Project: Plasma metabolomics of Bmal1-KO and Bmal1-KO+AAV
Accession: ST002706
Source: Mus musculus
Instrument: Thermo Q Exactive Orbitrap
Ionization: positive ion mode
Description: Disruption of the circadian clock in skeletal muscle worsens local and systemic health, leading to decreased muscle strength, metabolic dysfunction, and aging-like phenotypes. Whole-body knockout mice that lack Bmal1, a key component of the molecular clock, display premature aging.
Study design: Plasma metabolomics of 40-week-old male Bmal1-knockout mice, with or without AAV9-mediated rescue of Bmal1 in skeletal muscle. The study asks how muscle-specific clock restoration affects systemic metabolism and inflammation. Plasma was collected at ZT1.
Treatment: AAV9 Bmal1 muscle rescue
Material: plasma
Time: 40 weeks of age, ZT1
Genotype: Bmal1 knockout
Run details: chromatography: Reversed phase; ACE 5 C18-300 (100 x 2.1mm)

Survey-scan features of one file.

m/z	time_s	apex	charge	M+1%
171.065	416	1.2e5	-	-
115.075	417	7.5e5	1	7
157.083	417	2.6e5	1	6
135.101	417	2.3e5	1	7
160.075	417	4.0e5	1	11
177.102	417	2.0e5	1	13
154.050	419	5.6e5	1	7
224.110	419	3.0e5	1	13
210.112	419	1.4e5	1	12
221.092	419	4.7e5	1	12
195.076	420	4.2e5	1	10
171.076	420	1.8e5	-	-
120.044	420	2.9e5	1	6
251.077	420	1.2e5	-	-
230.138	421	1.2e5	1	14
187.144	422	2.7e5	1	10
305.086	424	1.1e5	-	-
185.128	425	2.9e5	1	10
183.099	425	1.9e5	1	8
311.123	426	1.0e6	1	15
359.191	427	1.6e5	1	17
130.065	427	1.4e5	-	-
305.086	428	1.1e5	-	-
195.112	428	3.4e5	1	11
178.122	428	3.9e5	1	13
158.081	430	5.0e5	1	8
76.040	430	2.9e5	-	-
83.050	430	1.4e5	-	-
85.065	430	1.4e5	-	-
180.063	430	1.4e5	-	-
182.078	430	4.6e5	-	-
171.112	430	1.6e5	-	-
173.038	431	2.8e5	1	7
158.517	431	1.9e5	2	11
111.044	432	1.7e5	-	-
129.054	432	1.4e5	-	-
284.206	433	7.2e5	1	14
256.175	433	3.8e5	1	11
261.130	433	7.1e5	1	11
171.149	433	2.1e5	-	-
